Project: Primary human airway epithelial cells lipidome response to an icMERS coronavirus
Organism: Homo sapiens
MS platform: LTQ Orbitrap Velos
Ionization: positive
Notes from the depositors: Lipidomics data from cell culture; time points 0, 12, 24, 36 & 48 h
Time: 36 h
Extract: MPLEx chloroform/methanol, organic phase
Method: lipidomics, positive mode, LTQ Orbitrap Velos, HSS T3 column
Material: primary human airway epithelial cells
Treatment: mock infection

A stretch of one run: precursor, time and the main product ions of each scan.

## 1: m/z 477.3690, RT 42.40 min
140.1597:75
151.1051:45
357.2852:71
389.3050:49
392.1971:45
417.3233:124
418.2205:53
419.4477:75
421.3806:87
431.5042:50
435.2951:45
458.5121:58
459.4481:999
460.2778:352

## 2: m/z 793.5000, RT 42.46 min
359.2614:45
431.2613:113
457.2874:999
483.2836:228
775.6072:130

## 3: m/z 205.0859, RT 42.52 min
104.0989:108
109.1032:100
117.9038:53
121.1204:192
137.1261:57
145.1702:71
147.0254:150
148.1516:266
149.1465:999
163.1214:361
164.0468:66
177.1625:119
187.2330:388
188.1648:114

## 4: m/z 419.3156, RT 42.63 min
71.0695:46
85.0838:105
127.0555:426
148.9810:123
275.0759:999
293.1187:230
401.3817:60

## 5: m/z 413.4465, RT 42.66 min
245.2415:111
255.2718:141
269.2113:111
301.2072:577
302.2129:107
313.2747:138
326.3936:126
329.0741:100
353.2352:277
357.3202:176
366.4458:503
371.3974:99
395.4003:999
396.3210:352

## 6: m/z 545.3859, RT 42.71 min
460.2512:77
471.5225:100
485.3099:234
486.3636:62
487.4077:141
488.5184:164
489.5349:168
499.6109:69
509.3212:140
510.3529:137
515.4124:68
526.7411:263
527.6242:999
528.5105:224

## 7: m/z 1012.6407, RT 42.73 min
490.6004:56
508.5559:159
757.8312:71
782.6232:60
789.5958:80
832.6992:175
851.6213:140
927.1488:312
927.7798:120
928.6001:75
954.7524:84
968.9629:123
994.8004:999
995.6360:83

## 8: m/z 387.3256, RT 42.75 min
173.0915:113
201.1117:999
219.1499:109
243.1534:99
331.2158:65
369.3913:127

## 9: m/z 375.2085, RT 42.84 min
263.0832:175
319.1457:725
375.2081:999

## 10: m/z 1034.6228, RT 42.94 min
872.7104:999
873.7175:542
949.6829:48

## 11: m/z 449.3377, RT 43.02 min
123.1443:101
307.3655:46
337.3772:44
361.4206:45
389.3707:63
390.2060:52
391.4817:97
392.6721:46
393.3563:124
403.4803:65
405.3171:59
414.2711:57
431.4199:999
432.4180:147

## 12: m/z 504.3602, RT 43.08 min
174.0736:129
219.1442:134
281.0765:196
282.0468:232
331.3293:135
419.4601:185
444.3777:159
445.3865:160
446.3218:181
447.3593:175
460.4171:167
469.3698:260
486.2008:999
487.3969:841

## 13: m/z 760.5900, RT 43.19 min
184.0309:999
504.1621:40
505.1053:49
575.6434:113
700.4807:41
701.6371:84
742.6473:81
743.6182:54

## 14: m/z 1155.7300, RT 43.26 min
710.8289:599
748.5337:328
813.6525:375
839.6453:646
843.8821:385
863.5760:515
874.2725:394
906.4811:589
924.8763:385
993.8922:478
1071.3755:571
1124.0940:584
1137.8197:999
1138.8943:641

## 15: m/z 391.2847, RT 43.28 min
71.0833:146
113.0351:347
148.9780:963
166.9806:162
261.0425:210
279.1567:999
373.3702:118

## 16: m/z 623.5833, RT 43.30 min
286.1904:999
547.5922:354
565.6514:71
567.4418:109
605.6318:117
606.5757:43

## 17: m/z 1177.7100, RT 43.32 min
723.5555:43
724.5589:62
884.6080:145
885.6097:430
886.6124:999
1133.7172:108

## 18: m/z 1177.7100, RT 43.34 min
884.7339:155
885.7943:457
886.7114:999
887.3853:58
1159.8022:65

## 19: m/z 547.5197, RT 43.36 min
210.1405:999
227.1973:273
529.5567:86
530.5529:765

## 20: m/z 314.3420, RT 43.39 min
198.1103:125
199.0103:40
226.2007:160
232.8499:125
243.2614:61
254.3041:125
256.1685:50
257.3138:141
268.2254:53
286.2667:167
297.2797:999
297.8937:57

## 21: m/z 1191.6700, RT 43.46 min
158.9965:60
170.9965:145
201.0069:59
219.0175:43
261.0282:999
279.0389:300
380.2474:133
542.2995:74
900.5851:94

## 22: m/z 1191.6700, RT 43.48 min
542.3339:250
780.6163:81
882.6298:48
900.6809:999
1173.8141:122

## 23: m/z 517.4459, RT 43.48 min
251.1978:35
363.3234:113
405.3208:313
445.4014:24
502.4225:52
517.4459:999

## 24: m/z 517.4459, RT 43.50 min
363.4052:165
405.4011:999
445.4865:47
502.5143:120

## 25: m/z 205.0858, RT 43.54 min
84.0857:47
121.0462:407
135.1488:404
146.9823:163
148.0524:58
149.1668:999
159.1699:40
163.1170:481
164.1109:150
172.0213:55
177.0968:173

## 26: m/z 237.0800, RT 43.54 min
116.9680:526
134.9785:81
195.0358:999
237.0829:146

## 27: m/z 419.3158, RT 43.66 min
85.1082:105
127.0674:449
148.9740:377
275.1243:999
293.1280:305
401.3649:94

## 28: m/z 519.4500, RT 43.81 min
363.3664:46
364.3997:134
365.4020:122
405.3708:103
406.4008:661
407.3931:999
447.4749:52
463.3767:49
501.5064:121
504.5172:192

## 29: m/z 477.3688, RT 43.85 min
393.2451:44
401.4788:59
403.4688:98
417.4271:163
419.4243:100
420.3413:40
421.4454:98
433.5204:90
435.4836:44
441.3926:77
459.4858:999
460.4318:459
461.4286:78

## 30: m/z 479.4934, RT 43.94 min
140.1045:999
405.4583:162
419.2748:46
443.4231:60
461.4220:453
462.4001:114

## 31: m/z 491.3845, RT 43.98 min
252.2885:52
390.4063:45
391.4301:96
403.2885:43
417.3566:67
431.3536:232
433.4632:100
434.3837:59
435.3594:160
445.4164:48
455.4481:119
473.4574:999
474.5223:108
483.0254:109

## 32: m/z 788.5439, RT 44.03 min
184.0473:144
433.3093:92
463.3064:98
603.6222:999
770.7783:138
771.5845:55

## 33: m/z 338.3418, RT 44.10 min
184.1418:61
198.1227:100
212.2114:80
226.2655:113
240.2904:118
254.2816:158
268.2716:119
282.3183:149
296.2849:43
320.3106:100
321.3336:999

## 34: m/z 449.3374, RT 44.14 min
389.3373:135
391.3926:133
393.4071:65
405.4500:70
413.3800:119
431.4123:999
432.2920:109
433.1540:45

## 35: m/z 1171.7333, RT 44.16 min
561.1960:147
793.7612:139
805.7000:250
852.6790:402
881.8840:141
912.2178:254
922.3564:177
941.8286:215
1024.7003:186
1052.7318:152
1087.7303:999
1111.6013:140
1131.3851:190
1154.7450:174

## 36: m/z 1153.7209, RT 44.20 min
775.4243:376
793.5221:289
820.4572:557
823.7043:322
845.5858:458
858.9037:365
905.6343:307
983.7242:370
1020.7705:330
1060.7904:999
1066.7157:810
1068.6749:646
1093.7665:495
1136.1118:520

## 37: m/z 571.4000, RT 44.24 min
370.3657:999
371.2909:328
372.2265:94
510.7892:131
513.5245:244
514.4429:91
515.4181:155
525.4549:167
534.1879:99
552.5563:283
553.6000:837
554.5522:366
562.7882:435
563.6520:112

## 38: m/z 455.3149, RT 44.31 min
207.0780:96
217.1357:197
245.0744:156
315.3322:82
329.1490:103
371.2185:125
385.3642:114
395.2027:199
397.3093:131
399.3046:149
413.4542:383
419.4408:123
437.2861:999
438.3841:305

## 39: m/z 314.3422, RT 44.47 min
296.3296:999

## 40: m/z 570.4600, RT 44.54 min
102.0915:71
123.1170:519
124.1202:235
311.2946:107
312.2979:160
313.3010:65
329.3247:41
368.3527:450
369.3559:999
370.3589:528
395.3711:64
570.4631:149

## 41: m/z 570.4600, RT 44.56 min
368.4246:438
369.3919:999
370.3648:269

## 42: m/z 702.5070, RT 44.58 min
184.0105:999
364.2856:133
503.3578:45
622.3323:150
639.4340:49
643.4555:85
644.5617:46
684.4167:123
685.6100:137

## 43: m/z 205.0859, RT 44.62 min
95.1114:74
104.1018:60
121.1224:75
123.0595:75
134.0256:63
145.0668:160
146.0321:249
147.0612:378
149.0139:957
159.1835:163
163.1089:835
163.9620:69
187.0513:999
188.0658:268

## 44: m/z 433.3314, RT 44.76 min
85.0982:303
99.0965:156
127.0661:520
141.0685:598
149.0019:68
275.0901:832
289.1240:999
293.1991:194
307.2037:212
321.0172:104
322.8940:56
335.3434:50
415.3751:253
416.2676:61

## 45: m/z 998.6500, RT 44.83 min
492.5722:135
493.7149:198
494.5931:69
643.4109:77
664.5840:80
835.9604:129
836.7389:173
841.4946:104
878.5177:172
879.4271:72
887.7303:107
913.5929:214
980.8481:999
981.9594:147

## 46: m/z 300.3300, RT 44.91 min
282.3478:999
283.2728:45

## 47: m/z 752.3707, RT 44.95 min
184.0740:860
389.2937:228
390.2719:333
414.3706:245
611.6060:204
654.8008:464
665.6460:288
676.2288:224
692.4517:449
693.6245:999
694.7368:254
734.0393:204
734.6982:535
735.5497:817

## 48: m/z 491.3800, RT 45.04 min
225.1771:51
401.4119:72
415.4436:44
417.4630:88
431.4311:208
432.3505:44
433.3953:162
435.5352:58
445.4890:76
449.4766:42
455.4379:154
473.4512:999
474.5012:172
482.8732:86

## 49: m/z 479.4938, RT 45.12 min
140.1146:999
419.3004:65
420.2469:71
421.4032:63
423.4361:60
433.6761:62
434.4903:90
435.4997:57
443.4521:91
461.4341:814
462.4381:275

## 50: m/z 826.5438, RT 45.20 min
184.1256:372
641.6075:716
708.7365:178
725.7386:345
726.7203:309
728.7865:191
739.6184:360
741.6183:658
763.9056:174
767.7250:668
768.7098:404
770.6125:280
790.6748:268
808.8239:999

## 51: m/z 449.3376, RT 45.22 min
109.0828:42
165.2097:61
365.2812:42
389.1478:69
391.3723:80
393.4078:57
403.3847:44
413.3745:112
431.4408:999
432.3898:80

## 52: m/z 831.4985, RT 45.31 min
283.0078:999
549.5126:388
571.5443:292
589.5140:43

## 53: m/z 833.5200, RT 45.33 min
283.0001:999
284.0289:418
285.1062:302
355.1532:261
356.1925:124
549.5632:161
551.5714:499
573.6322:496
648.6592:92
746.5773:187
748.6952:289
770.7336:91
791.4098:103
815.8008:289

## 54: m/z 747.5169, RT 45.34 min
184.0731:999
185.0769:121
463.2187:52
564.4689:91

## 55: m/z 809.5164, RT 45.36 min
102.9978:55
146.9816:999
153.9904:61
184.0729:364
246.1656:53
265.0966:53
449.2408:57
453.1695:69
495.4959:49
499.7796:53
519.4383:233
541.4212:458
597.8967:52
725.1445:52

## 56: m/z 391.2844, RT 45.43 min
71.0715:140
113.0688:354
148.9882:909
166.9847:150
261.0075:221
279.1041:999
373.3083:121

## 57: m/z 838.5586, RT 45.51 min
207.9514:297
631.7833:561
653.7063:999
748.9420:212
751.7374:458
753.7115:354
762.6642:311
778.6776:250
779.6519:739
780.6628:327
794.8718:279
802.6555:245
820.5723:956
821.7629:619

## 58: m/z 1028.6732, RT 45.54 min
426.0916:234
524.6817:149
542.5865:999
704.7698:305
845.6310:84
866.6771:963
867.6759:143
932.0221:102
943.7379:111
957.9702:84
968.6002:167
992.6217:78
1010.8556:95
1011.5594:123

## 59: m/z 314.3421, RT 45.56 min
296.3212:253
297.2835:11
314.3456:999

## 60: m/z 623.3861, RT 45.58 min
399.1357:86
455.1980:602
511.2607:999
567.3229:230
